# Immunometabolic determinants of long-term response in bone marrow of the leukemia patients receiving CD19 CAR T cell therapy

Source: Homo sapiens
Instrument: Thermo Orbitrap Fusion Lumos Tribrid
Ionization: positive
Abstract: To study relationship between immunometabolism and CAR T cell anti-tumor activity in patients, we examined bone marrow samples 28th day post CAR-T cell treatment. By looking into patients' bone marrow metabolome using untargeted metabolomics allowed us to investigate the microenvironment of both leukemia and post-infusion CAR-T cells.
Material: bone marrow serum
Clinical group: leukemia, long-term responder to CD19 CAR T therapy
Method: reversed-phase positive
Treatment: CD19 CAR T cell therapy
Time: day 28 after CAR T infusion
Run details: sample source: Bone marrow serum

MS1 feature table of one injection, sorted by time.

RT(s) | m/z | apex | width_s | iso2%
622 | 550.3171 | 6.8e5 | 8 | -
623 | 123.0804 | 4.0e6 | 10 | -
623 | 630.4604 | 3.7e6 | 7 | -
623 | 140.9911 | 1.2e6 | 50 | -
623 | 602.0978 | 8.6e5 | 9 | -
623 | 729.1787 | 7.1e5 | 11 | -
623 | 101.5087 | 2.6e6 | 6 | -
623 | 590.4263 | 1.4e6 | 4 | -
623 | 728.5071 | 9.3e5 | 9 | -
623 | 704.5195 | 8.8e5 | 18 | -
623 | 681.4279 | 8.8e5 | 8 | -
623 | 665.8053 | 8.6e5 | 6 | -
623 | 676.5468 | 8.0e5 | 35 | -
623 | 527.3806 | 7.4e5 | 15 | -
623 | 723.5064 | 6.9e5 | 6 | -
624 | 535.4003 | 2.3e6 | 6 | -
624 | 339.2893 | 1.7e6 | 8 | -
624 | 546.4005 | 1.4e6 | 4 | -
624 | 798.5671 | 1.3e6 | 10 | -
624 | 792.5490 | 1.2e6 | 7 | -
624 | 906.6714 | 1.1e6 | 5 | -
624 | 682.4304 | 1.0e6 | 18 | -
624 | 820.5817 | 9.5e5 | 6 | -
624 | 384.3473 | 8.4e5 | 3 | -
624 | 311.1626 | 2.1e6 | 12 | -
624 | 833.5876 | 1.6e6 | 44 | -
624 | 320.1680 | 1.3e6 | 13 | -
624 | 776.5557 | 1.2e6 | 10 | -
624 | 812.6159 | 8.1e5 | 57 | -
625 | 311.6618 | 3.1e6 | 14 | -
625 | 403.1365 | 1.4e6 | 2 | -
625 | 665.1366 | 1.3e6 | 8 | -
625 | 502.3740 | 1.2e6 | 5 | -
625 | 728.8443 | 1.2e6 | 5 | -
625 | 601.7634 | 1.0e6 | 7 | -
625 | 689.5588 | 9.1e5 | 48 | -
625 | 646.4523 | 8.9e5 | 6 | -
625 | 458.3477 | 8.6e5 | 6 | -
625 | 699.8267 | 8.2e5 | 9 | -
625 | 506.3601 | 8.2e5 | 13 | -
